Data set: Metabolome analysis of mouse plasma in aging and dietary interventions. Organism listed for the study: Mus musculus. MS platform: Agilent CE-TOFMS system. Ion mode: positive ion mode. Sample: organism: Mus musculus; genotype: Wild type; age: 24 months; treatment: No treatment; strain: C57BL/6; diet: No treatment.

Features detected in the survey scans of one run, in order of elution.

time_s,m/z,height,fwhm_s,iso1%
2024,162.995,3.6e3,25,-
2024,68.020,3.6e3,11,-
2024,64.021,2.8e3,20,-
2024,165.015,2.5e3,4,-
2024,385.291,2.4e3,13,-
2024,66.983,3.1e3,5,-
2024,67.256,2.8e3,5,-
2024,87.081,2.7e3,37,-
2025,311.254,5.2e3,83,-
2028,65.892,1.0e4,9,-
2029,83.149,2.6e3,15,-
2030,93.087,5.7e3,5,-
2030,161.059,4.2e3,682,-
2030,66.860,3.5e3,5,-
2030,55.037,1.0e4,24,-
2031,67.332,2.8e3,6,-
2033,297.245,2.9e3,17,-
2033,67.242,2.7e3,4,-
2034,311.254,5.1e3,8,-
2034,195.025,2.4e3,17,-
2035,182.033,2.7e3,7,-
2035,251.080,2.3e3,6,-
2036,66.160,1.2e4,17,-
2036,65.902,9.7e3,5,-
2036,97.211,2.3e3,5,-
2038,385.297,2.5e3,13,-
2039,195.033,2.6e3,17,-
2039,177.018,2.6e3,12,-
2040,62.043,9.6e3,11,-
2040,68.019,4.0e3,9,-
2040,66.841,3.6e3,6,-
2040,195.134,6.1e3,19,-
2040,163.002,3.1e3,5,-
2040,101.030,2.4e3,17,-
2041,66.408,5.6e3,6,-
2042,355.281,6.2e3,145,-
2042,179.036,2.9e3,15,-
2042,122.072,2.5e3,11,-
2045,297.245,3.0e3,59,-
2046,161.054,4.2e3,11,-
2046,162.995,4.0e3,6,-
2047,67.427,2.4e3,3,-
2047,195.025,2.4e3,37,-
2048,65.977,9.1e3,8,-
2048,97.211,3.5e3,6,-
2048,67.289,2.6e3,5,-
2052,93.087,5.2e3,5,-
2052,355.287,5.2e3,5,-
2052,311.260,4.8e3,12,-
2052,66.870,3.4e3,8,-
2052,203.078,2.9e3,7,-
2052,165.015,2.6e3,10,-
2052,83.149,2.5e3,19,-
2053,84.077,2.6e3,123,-
2053,182.038,2.5e3,21,-
2054,64.979,2.8e3,8,-
2056,66.738,4.1e3,7,-
2056,129.033,9.5e3,8,-
2056,66.700,4.0e3,6,-
2056,385.290,2.5e3,11,-
2057,183.216,2.3e3,5,-
2058,66.408,5.8e3,3,-
2058,67.351,2.4e3,7,-
2058,223.102,2.3e3,25,-
2059,66.160,1.2e4,9,-
2059,66.024,8.4e3,9,-
2059,67.025,3.3e3,11,-
2060,68.998,5.6e3,73,-
2061,162.995,3.5e3,5,-
2062,67.195,3.0e3,6,-
2062,203.078,2.7e3,7,-
2062,66.549,4.8e3,8,-
2062,64.018,2.7e3,35,-
2062,97.202,2.3e3,7,-
2064,66.606,4.5e3,5,-
2064,443.342,4.1e3,4,-
2065,107.072,3.6e3,69,-
2065,183.215,2.3e3,3,-
2065,165.022,2.3e3,7,-
2066,66.168,1.2e4,5,-
2066,65.864,1.1e4,5,-
2066,100.076,3.2e3,1451,-
2067,66.987,3.0e3,5,-
2068,51.106,2.3e3,35,-
2070,66.540,5.0e3,7,-
2070,311.254,4.7e3,31,-
2070,101.011,3.0e3,42,-
2072,66.686,4.3e3,9,-
2072,64.022,2.4e3,7,-
2072,162.995,4.1e3,16,-
2074,66.559,4.7e3,6,-
2074,68.019,3.7e3,9,-
2075,66.870,3.3e3,6,-
2076,179.029,3.4e3,64,-
2077,203.078,2.9e3,12,-
2078,107.072,3.3e3,13,-
2078,59.048,2.3e3,9,-
2078,66.465,5.2e3,5,-
2080,267.228,2.3e3,11,-
2080,68.018,3.6e3,9,-
2080,267.234,2.3e3,40,-
2082,66.024,8.8e3,6,-
2082,93.053,3.5e3,5,-
2082,203.073,2.6e3,11,-
2082,83.149,2.8e3,12,-
2084,93.092,5.1e3,51,-
2084,65.888,1.0e4,5,-
2085,55.037,1.0e4,23,-
2085,67.276,2.6e3,7,-
2086,66.893,3.5e3,7,-
2086,203.078,3.0e3,5,-
2086,162.990,4.9e3,6,-
2086,219.054,4.8e3,71,-
2086,135.028,3.9e3,122,-
2086,84.962,2.8e3,12,-
2088,66.356,6.3e3,7,-
2088,67.219,3.1e3,7,-
2088,182.038,3.1e3,7,-
2088,67.455,2.2e3,4,-
2090,68.023,4.2e3,9,-
2090,67.332,2.6e3,9,-
2091,66.160,1.3e4,15,-
2091,164.984,2.3e3,5,-
2092,66.964,3.2e3,6,-
2092,203.078,3.0e3,5,-
2094,251.073,2.8e3,62,-
2094,68.072,2.4e3,8,-
2095,116.996,6.0e3,35,-
2095,97.172,3.8e3,29,-
2096,66.024,8.4e3,11,-
2096,162.995,3.9e3,8,-
2096,258.110,3.0e3,16,-
2096,165.008,2.8e3,13,-
2096,429.319,2.3e3,42,-
2096,66.879,3.4e3,7,-
2097,69.000,5.0e3,9,-
2097,66.526,5.0e3,5,-
2098,161.059,3.8e3,61,-
2098,443.342,3.7e3,7,-
2098,125.039,2.8e3,87,-
2100,297.238,2.7e3,6,-
2100,137.032,3.0e3,167,-
2101,66.860,3.7e3,5,-
2102,66.029,8.8e3,7,-
2102,65.963,9.0e3,7,-
2104,68.076,2.5e3,4,-
2104,129.033,1.0e4,38,-
2104,107.072,3.7e3,21,-
2104,87.079,2.7e3,45,-
2105,267.234,2.3e3,27,-
2106,385.290,2.4e3,24,-
2106,297.245,2.4e3,6,-
2107,203.073,2.9e3,15,-
2107,101.009,2.5e3,9,-
2108,66.662,4.2e3,6,-
2109,107.069,3.2e3,4,-
2109,182.032,3.0e3,18,-
2109,101.013,2.4e3,3,-
2110,129.029,9.5e3,5,-
2110,68.021,3.8e3,27,-
2110,66.879,3.4e3,8,-
2110,84.962,2.5e3,16,-
2112,64.979,2.6e3,7,-
2112,162.991,2.4e3,5,-
2114,161.037,9.3e3,5,-
2114,163.021,4.1e3,4,-
2114,64.019,2.4e3,11,-
2114,65.785,1.2e4,5,-
2114,195.038,9.7e3,5,-
2114,189.052,4.1e3,3,-
2114,487.358,3.0e3,107,-
2115,177.011,1.0e4,7,-
2115,66.945,3.3e3,6,-
2115,67.309,2.5e3,5,-
2116,269.058,1.1e4,9,-
2116,112.028,8.4e3,28,-
2116,68.018,3.5e3,7,-
2116,251.110,2.8e3,7,-
2116,67.281,2.6e3,4,-
2117,169.045,4.1e3,9,-
2118,69.003,3.7e3,9,-
2118,64.980,2.6e3,3,-
2118,253.078,1.2e4,9,22
2118,67.228,2.7e3,7,-
2118,68.076,2.4e3,5,-
2119,644.012,8.2e3,21,-
2120,179.074,4.9e3,3,-
2120,171.090,5.0e3,13,-
2121,297.245,3.9e3,12,-
2121,214.073,2.4e3,7,-
2122,65.761,1.3e4,5,-
2122,197.087,1.3e4,23,19
2122,65.972,8.6e3,5,-
2122,204.582,5.8e3,19,-
2122,104.041,4.5e3,29,-
2122,66.926,3.0e3,5,-
2122,67.266,2.5e3,7,-
2122,165.541,2.5e3,21,-
2123,66.653,4.0e3,8,-
2123,385.291,2.7e3,7,-
2124,151.094,5.2e3,77,-
2124,213.065,4.9e3,12,-
2124,212.064,4.8e3,15,35
2125,425.219,1.3e4,25,-
2125,126.074,3.1e3,4,-
2125,211.066,2.4e3,24,-
2125,179.074,2.3e3,6,-
2126,68.019,3.4e3,23,-
2126,166.042,2.7e3,25,-
2127,66.766,3.5e3,6,-
2128,194.576,3.7e3,20,-
2128,97.173,3.3e3,17,-
2128,487.366,3.2e3,8,-
2128,426.219,3.1e3,57,-
2128,156.066,2.7e3,14,-
2128,240.098,1.1e4,34,30
2128,166.548,4.1e3,21,-
2128,115.601,2.5e3,4,-
2129,211.567,2.6e3,18,-
2129,250.079,2.3e3,13,-
2130,194.072,1.3e4,35,-
2130,207.089,1.2e4,5,-
2130,195.069,5.4e3,5,-
2131,213.071,3.6e3,6,-
2132,66.785,3.1e3,5,-
2132,239.087,2.9e3,3,-
2132,173.078,2.6e3,11,-
2132,112.064,2.4e3,8,-
2132,238.083,6.9e3,31,-
2133,317.085,6.1e3,29,-
2134,251.045,2.7e3,6,-
2134,115.613,2.5e3,5,-
2134,112.069,2.5e3,6,-
2134,123.067,2.4e3,22,-
2135,284.102,5.4e3,27,35
2135,210.562,2.3e3,23,-
2136,149.118,1.3e4,20,-
2136,328.072,3.6e3,21,-
2136,160.052,2.8e3,21,-
2136,300.587,2.8e3,15,-
2136,345.091,2.7e3,20,-
2136,58.037,2.6e3,25,-
2136,159.055,1.3e4,23,-
2136,93.349,1.2e4,17,-
2136,288.077,8.6e3,19,-
2136,246.073,8.2e3,27,-
2136,248.086,7.9e3,33,-
2136,283.091,7.2e3,22,26
2136,344.596,5.6e3,16,-
2136,195.070,5.3e3,6,-
2136,193.090,4.8e3,23,-
2136,371.112,4.0e3,21,-
2136,174.536,3.8e3,17,-
2136,239.081,3.6e3,9,-
2136,185.385,3.3e3,23,-
2136,275.098,3.3e3,18,-
2136,202.563,3.2e3,23,-
2136,251.039,3.2e3,4,-
2136,215.072,2.8e3,25,-
2136,149.048,2.5e3,5,-
2137,352.590,6.8e3,17,-
2137,290.079,6.1e3,23,-
2137,292.100,4.9e3,22,-
2137,134.080,4.7e3,19,-
2137,66.531,4.2e3,5,-
2137,289.094,4.0e3,20,-
2137,336.105,3.8e3,27,-
2137,330.048,2.9e3,22,-
2137,256.107,2.7e3,7,-
2137,149.077,2.6e3,22,-
2137,345.599,2.5e3,15,52
2137,255.577,2.4e3,21,-
2137,290.585,2.3e3,20,-
2137,353.082,2.3e3,10,-
2138,126.080,6.9e3,21,-
2138,103.039,6.5e3,21,-
2138,163.132,4.9e3,11,-
2138,93.807,3.9e3,5,-
2138,59.050,3.2e3,391,-
2138,135.069,2.9e3,19,-
2138,205.071,2.9e3,31,-
2138,69.052,5.7e3,5,-
2138,241.094,2.3e3,13,-
2139,93.550,6.4e3,5,-
2139,209.560,5.3e3,22,-
2139,387.604,2.6e3,6,-
2139,387.105,2.3e3,13,-
2140,380.112,1.2e4,19,45
2140,185.279,9.3e3,11,-
2140,201.569,5.7e3,21,-
2140,405.101,5.1e3,21,27
2140,107.072,5.1e3,20,-
2140,128.036,2.5e3,13,-
2140,184.117,2.4e3,16,-
2140,328.105,3.1e3,14,-
2140,246.573,3.1e3,14,-
2140,67.021,2.4e3,3,-
2141,76.049,1.2e4,24,-
2141,282.091,9.4e3,25,42
2141,146.056,5.8e3,23,-
2141,219.037,3.6e3,11,-
2141,168.093,3.0e3,7,-
2141,228.199,2.7e3,21,-
2142,65.836,9.1e3,5,-
2142,97.031,6.8e3,23,-
2142,187.108,6.4e3,10,-
2142,75.156,7.2e3,8,-
2142,372.622,4.7e3,19,70
2142,328.067,3.5e3,9,-
2142,298.082,3.3e3,32,-
2143,425.110,3.3e3,21,-
2143,352.085,2.6e3,19,-
2144,66.606,3.7e3,10,-
2145,163.063,1.3e4,23,-
2145,326.120,3.8e3,20,-
2145,67.025,2.6e3,3,-
2145,64.985,2.3e3,6,-
2146,379.619,2.8e3,16,-
2146,67.002,2.5e3,7,-
2146,218.048,1.3e4,17,-
2146,372.121,1.2e4,20,-
2146,295.103,1.0e4,31,19
2146,398.113,8.5e3,17,-
2146,292.093,3.9e3,12,-
2146,387.610,3.7e3,12,63
2146,385.283,3.5e3,19,-
2147,337.091,5.6e3,30,-
2147,386.096,5.4e3,21,-
2147,391.119,3.2e3,14,-
2147,289.586,2.4e3,18,-
2148,133.055,2.3e3,13,-
2149,107.069,4.7e3,7,-
2149,297.576,2.3e3,13,-
2149,256.107,2.3e3,7,-
2150,66.024,7.8e3,13,-
2150,425.213,1.3e4,25,-
2151,66.474,4.9e3,3,-
2151,289.256,2.6e3,7,-
2152,297.245,4.9e3,26,-
2152,169.044,4.3e3,28,-
2152,289.262,2.7e3,17,-
2152,355.281,7.5e3,83,-
2152,413.323,4.0e3,218,-
2152,245.578,2.9e3,20,-
2153,284.108,4.0e3,7,-
2153,197.224,2.4e3,11,-
2153,64.886,2.4e3,5,-
2154,310.237,5.8e3,43,-
2154,457.352,3.2e3,166,-
2154,67.030,3.1e3,7,-
2154,289.262,2.7e3,17,-
2154,183.211,2.3e3,27,-
2154,68.999,3.2e3,5,-
2154,385.298,2.5e3,14,-
2155,209.184,2.3e3,7,-
2155,83.149,2.3e3,10,-
2156,107.072,4.5e3,14,-
2156,66.601,4.4e3,5,-
2156,215.078,2.8e3,11,-
2156,210.064,5.7e3,11,-
2156,68.023,3.6e3,11,-
2156,171.096,2.7e3,15,-
2156,197.229,2.4e3,55,-
2157,65.855,1.1e4,6,-
2157,66.230,8.0e3,5,-
2157,84.073,2.3e3,7,-
2158,253.078,6.6e3,9,-
2158,179.073,3.6e3,7,-
2158,269.058,6.3e3,9,-
2158,66.436,5.9e3,3,-
2159,66.371,6.1e3,5,-
2159,189.058,3.7e3,5,-
2160,267.228,2.3e3,5,-
2160,68.998,5.6e3,112,-
2161,105.055,9.8e3,11,-
2161,161.039,7.7e3,21,-
2161,87.076,4.1e3,9,-
2161,122.073,2.6e3,9,-
2162,116.986,3.0e3,5,-
2162,68.069,2.6e3,5,-
2164,66.695,4.2e3,6,-
2164,151.050,1.2e4,5,-
2164,177.011,8.8e3,27,-
2164,163.020,3.4e3,14,-
2165,66.230,7.8e3,5,-
2166,67.247,2.7e3,4,-
2166,67.456,2.4e3,7,-
2168,66.253,7.8e3,5,-
2169,129.033,6.7e3,11,-
2169,64.017,2.8e3,29,-
2170,195.031,6.0e3,17,-
2170,116.986,4.0e3,9,-
2170,203.073,2.4e3,7,-
2170,67.021,3.2e3,4,-
2170,162.991,3.0e3,16,-
2170,67.436,2.3e3,7,-
2170,182.038,2.2e3,15,-
2172,97.172,3.7e3,59,-
2172,94.061,2.7e3,5,-
2173,66.160,1.2e4,3,-
